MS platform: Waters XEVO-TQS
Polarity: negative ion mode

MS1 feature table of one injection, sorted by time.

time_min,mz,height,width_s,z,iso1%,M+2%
8.08,286.999,1.4e6,47,-,-,-
8.08,265.425,1.3e6,24,-,-,-
8.08,256.142,1.0e6,26,-,-,-
8.12,211.073,1.2e6,76,-,-,-
8.12,127.909,1.1e6,87,-,-,-
8.17,175.093,1.6e6,84,-,-,-
8.17,265.233,1.5e6,32,-,-,-
8.17,250.957,1.5e6,18,-,-,-
8.17,478.403,1.5e6,34,-,-,-
8.17,96.665,1.4e6,42,-,-,-
8.17,250.829,1.2e6,45,-,-,-
8.21,115.104,1.6e6,53,-,-,-
8.21,286.423,1.5e6,16,-,-,-
8.21,118.625,1.4e6,34,-,-,-
8.21,197.308,1.4e6,95,-,-,-
8.21,120.546,1.2e6,24,-,-,-
8.21,115.232,1.1e6,32,-,-,-
8.26,136.808,1.5e6,84,-,-,-
8.26,121.250,1.5e6,84,-,-,-
8.26,117.217,1.3e6,18,-,-,-
8.26,256.270,1.3e6,18,-,-,-
8.30,137.128,1.6e6,97,-,-,-
8.30,288.728,1.6e6,32,-,-,-
8.30,195.260,1.4e6,90,-,-,-
8.30,286.359,1.4e6,21,-,-,-
8.30,257.039,1.4e6,26,-,-,-
8.30,224.965,1.3e6,53,-,-,-
8.30,174.069,1.2e6,24,-,-,-
8.30,140.521,1.2e6,26,-,-,-
8.30,256.911,1.0e6,13,-,-,-
8.34,120.674,1.4e6,18,-,-,-
8.34,120.610,1.0e6,18,-,-,-
8.34,212.865,8.0e5,40,-,-,-
8.39,173.428,1.7e6,21,-,-,-
8.39,225.285,1.5e6,34,-,-,-
8.39,283.670,1.3e6,21,-,-,-
8.39,116.640,1.3e6,108,-,-,-
8.39,184.696,1.2e6,16,-,-,-
8.39,168.819,1.2e6,18,-,-,-
8.39,313.694,8.8e5,21,-,-,-
8.43,173.364,1.6e6,47,-,-,-
8.43,210.625,1.5e6,18,-,-,-
8.43,449.661,1.3e6,18,-,-,-
8.43,287.255,1.2e6,71,-,-,-
8.48,257.103,1.5e6,26,-,-,-
8.48,78.674,1.5e6,18,-,-,-
8.48,173.813,1.2e6,21,-,-,-
8.48,169.011,9.5e5,18,-,-,-
8.52,150.509,1.3e6,32,-,-,-
8.52,114.848,1.2e6,24,-,-,-
8.56,155.246,1.5e6,105,-,-,-
8.56,251.021,1.4e6,55,-,-,-
8.56,156.847,1.2e6,29,-,-,-
8.56,116.769,1.1e6,34,-,-,-
8.61,288.664,1.5e6,40,-,-,-
8.61,173.749,1.2e6,53,-,-,-
8.65,174.837,1.5e6,58,-,-,-
8.65,97.113,1.2e6,21,-,-,-
8.65,258.895,1.0e6,18,-,-,-
8.70,252.749,1.2e6,21,-,-,-
8.70,450.750,1.1e6,32,-,-,-
8.70,174.005,7.8e5,18,-,-,-
8.74,196.476,1.3e6,87,-,-,-
8.74,78.930,1.2e6,29,-,-,-
8.74,184.696,1.0e6,16,-,-,-
8.78,292.633,1.5e6,108,-,-,-
8.78,254.606,1.3e6,32,-,-,-
8.78,115.168,1.2e6,37,-,-,-
8.78,478.083,1.2e6,18,-,-,-
8.78,136.616,1.2e6,40,-,-,-
8.78,135.207,8.5e5,21,-,-,-
8.83,174.709,1.6e6,29,-,-,-
8.83,250.893,1.5e6,34,-,-,-
8.83,128.229,1.5e6,53,-,-,-
8.83,136.936,1.5e6,66,-,-,-
8.83,217.347,1.3e6,11,-,-,-
8.87,127.652,1.6e6,18,-,-,-
8.87,313.758,1.5e6,21,-,-,-
8.87,264.529,1.2e6,21,-,-,-
8.92,250.573,1.6e6,13,-,-,-
8.92,165.362,1.5e6,34,-,-,-
8.92,250.701,1.5e6,69,-,-,-
8.92,127.781,1.3e6,61,-,-,-
8.92,256.911,1.3e6,29,-,-,-
8.92,288.856,1.2e6,18,-,-,-
8.92,256.014,1.2e6,18,-,-,-
8.96,287.127,1.3e6,100,-,-,-
8.96,179.767,1.2e6,26,-,-,-
8.96,272.787,1.1e6,21,-,-,-
9.00,309.149,1.6e6,32,-,-,-
9.00,288.728,1.4e6,16,-,-,-
9.00,257.039,1.1e6,37,-,-,-
9.00,269.074,7.1e5,24,-,-,-
9.05,174.901,1.6e6,18,-,-,-
9.05,154.414,1.3e6,26,-,-,-
9.09,224.901,1.4e6,34,-,-,-
9.09,288.471,1.4e6,34,-,-,-
9.09,313.694,1.3e6,26,-,-,-
9.09,256.655,1.2e6,16,-,-,-
9.09,210.689,1.1e6,37,-,-,-
9.09,141.289,8.6e5,40,-,-,-
9.14,184.888,1.3e6,26,-,-,-
9.14,211.137,1.0e6,37,-,-,-
9.14,210.561,9.4e5,21,-,-,-
9.18,498.951,1.7e6,24,-,-,-
9.18,233.288,1.3e6,13,-,-,-
9.18,498.823,1.1e6,26,-,-,-
9.22,116.704,1.7e6,113,-,-,-
9.22,266.833,1.7e6,13,-,-,-
9.22,209.216,1.6e6,55,-,-,-
9.22,77.073,1.4e6,45,-,-,-
9.22,116.769,1.3e6,32,-,-,-
9.22,286.359,1.0e6,34,-,-,-
9.27,59.402,1.6e6,34,-,-,-
9.27,276.820,1.4e6,34,-,-,-
9.31,478.595,8.2e5,21,-,-,-
9.35,477.891,1.3e6,16,-,-,-
9.44,208.384,1.4e6,26,-,-,-
9.44,250.701,1.3e6,21,-,-,-
9.49,168.755,1.3e6,21,-,-,-
9.49,250.765,1.2e6,34,-,-,-
9.49,499.143,1.1e6,24,-,-,-
9.49,114.784,1.1e6,29,-,-,-
9.49,632.220,1.0e6,13,-,-,-
9.49,174.901,8.8e5,24,-,-,-
9.53,135.847,1.4e6,24,-,-,-
9.53,185.208,1.2e6,32,-,-,-
9.53,220.932,8.9e5,21,-,-,-
9.53,269.074,7.2e5,21,-,-,-
9.62,253.133,1.6e6,21,-,-,-
9.62,178.422,1.4e6,24,-,-,-
9.62,93.208,1.3e6,18,-,-,-
9.62,286.679,1.1e6,13,-,-,-
9.62,479.299,9.0e5,18,-,-,-
9.62,264.529,8.9e5,26,-,-,-
9.62,249.036,7.3e5,13,-,-,-
9.66,114.912,1.4e6,45,-,-,-
9.66,233.288,1.3e6,21,-,-,-
9.66,284.438,1.1e6,18,-,-,-
9.66,198.973,1.1e6,29,-,-,-
9.66,452.222,6.4e5,32,-,-,-
9.71,93.080,1.5e6,26,-,-,-
9.71,324.961,1.5e6,21,-,-,-
9.71,77.265,1.4e6,61,-,-,-
9.75,499.079,1.4e6,37,-,-,-
9.75,691.171,1.2e6,24,-,-,-
9.75,152.301,1.2e6,32,-,-,-
9.75,136.040,9.1e5,18,-,-,-
9.79,117.089,1.6e6,69,-,-,-
9.79,421.304,1.3e6,26,-,-,-
9.84,185.016,1.4e6,21,-,-,-
9.84,267.346,1.2e6,16,-,-,-
9.88,266.513,1.4e6,21,-,-,-
9.88,479.491,1.3e6,13,-,-,-
9.88,59.402,1.3e6,11,-,-,-
9.88,151.917,1.2e6,21,-,-,-
9.88,421.368,1.0e6,16,-,-,-
9.93,136.744,1.4e6,40,-,-,-
9.93,265.425,1.2e6,11,-,-,-
9.93,136.168,1.1e6,47,-,-,-
9.93,180.855,1.0e6,16,-,-,-
9.93,310.877,9.0e5,26,-,-,-
9.97,136.232,1.2e6,32,-,-,-
9.97,185.144,1.2e6,45,-,-,-
9.97,479.171,1.1e6,21,-,-,-
10.01,184.952,1.6e6,50,-,-,-
10.01,118.625,1.5e6,24,-,-,-
10.01,632.284,9.1e5,21,-,-,-
10.01,208.960,9.0e5,16,-,-,-
10.06,367.019,1.7e6,45,-,-,-
10.06,268.946,1.5e6,29,-,-,-
10.06,197.116,1.5e6,18,-,-,-
10.06,339.045,1.5e6,37,-,-,-
10.06,92.695,1.1e6,34,-,-,-
10.06,248.780,9.8e5,24,-,-,-
10.10,62.347,1.5e6,18,-,-,-
10.10,293.401,1.4e6,26,-,-,-
10.10,452.286,1.4e6,69,-,-,-
10.10,576.468,1.4e6,37,-,-,-
10.10,269.010,1.3e6,16,-,-,-
10.15,227.078,1.4e6,37,-,-,-
10.15,297.050,9.4e5,21,-,-,-
10.19,92.888,1.4e6,69,-,-,-
10.19,367.147,1.1e6,16,-,-,-
10.19,452.350,9.1e5,24,-,-,-
10.19,171.188,8.9e5,16,-,-,-
10.23,77.201,1.3e6,13,-,-,-
10.23,339.109,1.1e6,29,-,-,-
10.23,240.906,9.8e5,32,-,-,-
10.28,227.014,1.4e6,26,-,-,-
10.28,136.808,1.3e6,16,-,-,-
10.28,269.330,1.2e6,26,-,-,-
10.28,199.229,1.0e6,18,-,-,-
10.28,449.533,1.0e6,21,-,-,-
10.28,226.950,9.1e5,26,-,-,-
10.32,137.000,1.6e6,13,-,-,-
10.32,114.848,1.6e6,24,-,-,-
10.32,266.641,1.5e6,61,-,-,-
10.32,421.111,1.5e6,21,-,-,-
10.36,265.489,1.4e6,13,-,-,-
10.36,254.542,1.3e6,24,-,-,-
10.36,267.218,1.3e6,16,-,-,-
10.36,267.282,1.2e6,40,-,-,-
10.36,116.961,1.0e6,24,-,-,-
10.36,422.712,9.6e5,13,-,-,-
10.41,116.897,1.6e6,34,-,-,-
10.41,452.158,1.4e6,26,-,-,-
10.41,114.592,1.3e6,50,-,-,-
10.41,422.264,1.0e6,24,-,-,-
10.41,137.768,8.9e5,24,-,-,-
10.45,292.697,1.4e6,18,-,-,-
10.45,198.909,1.3e6,42,-,-,-
10.45,136.872,1.3e6,34,-,-,-
10.45,324.961,1.0e6,18,-,-,-
10.45,92.567,9.9e5,11,-,-,-
10.50,479.619,1.6e6,40,-,-,-
10.50,264.593,1.6e6,150,-,-,-
10.50,422.008,1.2e6,74,-,-,-
10.50,137.128,1.1e6,24,-,-,-
10.54,217.219,1.6e6,32,-,-,-
10.54,421.880,1.3e6,16,-,-,-
10.54,311.198,1.3e6,26,-,-,-
10.58,366.763,1.6e6,16,-,-,-
10.58,92.759,1.6e6,90,-,-,-
10.58,136.104,1.5e6,40,-,-,-
10.58,325.281,1.4e6,42,-,-,-
10.58,168.947,1.2e6,13,-,-,-
10.58,422.072,1.1e6,18,-,-,-
10.58,306.972,1.1e6,21,-,-,-
10.63,226.822,1.6e6,29,-,-,-
10.63,136.936,1.5e6,24,-,-,-
10.63,114.656,1.4e6,95,-,-,-
10.63,168.755,1.3e6,24,-,-,-
10.63,338.981,1.0e6,24,-,-,-
10.67,114.784,1.7e6,55,-,-,-
10.67,227.142,1.4e6,58,-,-,-
10.67,311.005,1.1e6,29,-,-,-
10.72,196.924,1.5e6,40,-,-,-
10.72,135.975,1.5e6,42,-,-,-
10.72,499.207,1.4e6,45,-,-,-
10.72,292.889,1.3e6,66,-,-,-
10.72,449.533,1.2e6,26,-,-,-
10.72,196.796,1.0e6,21,-,-,-
10.72,632.540,9.9e5,18,-,-,-
10.76,115.040,1.6e6,55,-,-,-
10.76,199.357,1.5e6,16,-,-,-
10.76,115.168,1.5e6,58,-,-,-
10.76,157.039,1.5e6,13,-,-,-
10.76,137.192,1.2e6,29,-,-,-
10.76,311.133,1.1e6,32,-,-,-
10.76,632.220,1.0e6,26,-,-,-
10.76,198.845,9.6e5,21,-,-,-
10.80,140.521,1.5e6,26,-,-,-
10.80,576.020,1.4e6,42,-,-,-
10.80,151.725,1.3e6,76,-,-,-
10.80,381.231,1.2e6,21,-,-,-
10.80,274.772,8.8e5,24,-,-,-
10.85,420.983,1.6e6,24,-,-,-
10.85,151.533,1.6e6,11,-,-,-
10.85,451.902,1.3e6,16,-,-,-
10.85,498.375,1.2e6,13,-,-,-
10.85,281.045,1.1e6,34,-,-,-
10.89,632.284,1.6e6,61,-,-,-
10.89,136.744,1.6e6,32,-,-,-
10.89,422.136,1.3e6,24,-,-,-
10.89,180.471,1.3e6,32,-,-,-
10.89,181.047,8.6e5,26,-,-,-
10.94,293.337,1.5e6,32,-,-,-
10.94,169.011,1.5e6,34,-,-,-
10.94,118.625,1.5e6,13,-,-,-
10.94,410.933,1.3e6,24,-,-,-
10.94,422.328,9.6e5,18,-,-,-
10.98,135.719,1.4e6,58,-,-,-
10.98,421.816,1.4e6,16,-,-,-
10.98,367.340,1.3e6,24,-,-,-
10.98,339.237,1.2e6,24,-,-,-
10.98,169.203,1.1e6,24,-,-,-
11.02,146.923,1.4e6,29,-,-,-
11.02,170.932,1.3e6,29,-,-,-
11.02,226.886,1.2e6,34,-,-,-
11.02,146.731,9.4e5,26,-,-,-
11.07,266.577,1.6e6,47,-,-,-
11.07,267.218,1.5e6,66,-,-,-
11.07,253.197,1.3e6,26,-,-,-
11.07,268.690,1.3e6,97,-,-,-
11.07,135.655,1.2e6,53,-,-,-
11.11,576.148,1.4e6,18,-,-,-
11.11,226.950,1.3e6,74,-,-,-
11.11,185.016,1.0e6,16,-,-,-
11.16,93.272,1.4e6,18,-,-,-
11.16,180.471,1.3e6,13,-,-,-
11.16,196.860,1.1e6,24,-,-,-
11.20,366.827,1.6e6,32,-,-,-
11.20,114.720,1.6e6,137,-,-,-
11.20,284.566,1.2e6,21,-,-,-
11.24,227.270,1.7e6,47,-,-,-
11.24,168.883,1.6e6,40,-,-,-
11.24,479.619,1.1e6,24,-,-,-
11.29,170.740,1.5e6,32,-,-,-
11.29,173.172,1.5e6,26,-,-,-
11.29,422.200,1.4e6,16,-,-,-
11.29,281.173,1.3e6,21,-,-,-
11.29,367.083,1.1e6,55,-,-,-
11.29,296.986,1.0e6,29,-,-,-
11.33,62.347,1.5e6,55,-,-,-
11.33,168.755,1.4e6,26,-,-,-
11.33,311.326,1.3e6,16,-,-,-
11.33,268.754,1.3e6,29,-,-,-
11.33,308.701,1.2e6,18,-,-,-
11.33,169.139,1.1e6,26,-,-,-
11.33,632.540,9.9e5,13,-,-,-
11.33,277.076,9.7e5,24,-,-,-
11.33,199.165,9.2e5,11,-,-,-
11.37,92.695,1.5e6,63,-,-,-
11.37,325.281,1.4e6,24,-,-,-
11.37,156.783,1.4e6,18,-,-,-
11.37,154.862,1.3e6,16,-,-,-
11.37,136.680,1.3e6,24,-,-,-
11.37,141.353,1.2e6,53,-,-,-
11.42,151.597,1.4e6,37,-,-,-
11.42,265.361,1.1e6,18,-,-,-
11.42,498.311,1.1e6,21,-,-,-
11.42,253.005,8.1e5,16,-,-,-
11.46,92.631,1.6e6,34,-,-,-
11.46,451.902,1.1e6,24,-,-,-
11.51,325.025,1.7e6,26,-,-,-
11.51,282.582,1.6e6,145,-,-,-
11.51,171.188,1.5e6,18,-,-,-
11.51,169.075,1.4e6,21,-,-,-
11.51,253.197,1.1e6,34,-,-,-
11.55,293.401,1.5e6,24,-,-,-
11.55,339.045,1.4e6,13,-,-,-
11.55,136.872,1.3e6,53,-,-,-
11.55,422.392,1.0e6,26,-,-,-
11.59,264.593,1.6e6,37,-,-,-
11.59,137.896,1.6e6,24,-,-,-
11.59,267.154,1.5e6,42,-,-,-
11.59,311.070,1.1e6,18,-,-,-
11.64,268.818,1.6e6,21,-,-,-
11.68,477.635,1.6e6,24,-,-,-
11.68,227.142,1.1e6,13,-,-,-
11.73,147.115,1.6e6,24,-,-,-
11.73,221.188,1.5e6,24,-,-,-
11.73,452.286,1.4e6,45,-,-,-
11.77,136.744,1.4e6,55,-,-,-
11.77,119.073,1.3e6,66,-,-,-
11.77,576.148,1.2e6,21,-,-,-
11.77,138.024,1.2e6,18,-,-,-
11.81,200.829,1.3e6,26,-,-,-
11.81,180.535,9.0e5,29,-,-,-
11.86,498.247,8.4e5,29,-,-,-
11.90,254.542,1.4e6,16,-,-,-
11.90,253.326,1.1e6,37,-,-,-
11.95,180.471,1.6e6,61,-,-,-
11.95,201.022,1.5e6,32,-,-,-
11.95,325.281,1.5e6,21,-,-,-
11.95,232.967,1.2e6,37,-,-,-
11.99,200.894,1.5e6,26,-,-,-
11.99,135.719,1.4e6,21,-,-,-
11.99,422.328,1.4e6,29,-,-,-
12.03,632.540,1.7e6,21,-,-,-
12.03,168.883,1.4e6,21,-,-,-
12.03,248.844,1.4e6,18,-,-,-
12.03,156.975,1.1e6,24,-,-,-
12.03,280.853,1.1e6,18,-,-,-
12.03,281.109,1.1e6,26,-,-,-
12.08,298.842,1.7e6,26,-,-,-
12.08,218.243,1.6e6,26,-,-,-
12.08,152.301,1.5e6,18,-,-,-
12.08,116.640,1.3e6,13,-,-,-
12.08,116.833,1.3e6,21,-,-,-
12.12,156.911,1.4e6,21,-,-,-
12.12,421.816,1.3e6,55,-,-,-
12.16,325.217,1.3e6,37,-,-,-
12.16,324.897,1.2e6,29,-,-,-
12.21,367.275,1.1e6,32,-,-,-
12.21,158.896,1.1e6,18,-,-,-
12.21,422.520,1.1e6,18,-,-,-
12.25,157.167,1.5e6,45,-,-,-
12.25,175.157,1.5e6,55,-,-,-
12.25,241.034,1.4e6,68,-,-,-
12.25,157.231,1.3e6,69,-,-,-
12.25,241.290,1.2e6,63,-,-,-
12.25,171.124,1.1e6,29,-,-,-
12.30,268.754,1.6e6,61,-,-,-
12.30,227.270,1.5e6,29,-,-,-
12.30,175.093,1.5e6,40,-,-,-
12.30,227.014,1.4e6,24,-,-,-
12.30,156.783,1.4e6,42,-,-,-
12.30,170.868,1.3e6,13,-,-,-
12.30,284.502,1.2e6,26,-,-,-
12.30,168.755,1.1e6,40,-,-,-
12.34,268.882,1.6e6,16,-,-,-
12.34,201.214,1.6e6,63,-,-,-
12.34,200.765,1.5e6,76,-,-,-
12.34,299.162,1.3e6,18,-,-,-
12.34,284.438,1.3e6,26,-,-,-
12.34,135.911,1.3e6,76,-,-,-
12.34,136.232,1.2e6,21,-,-,-
12.38,217.539,1.6e6,18,-,-,-
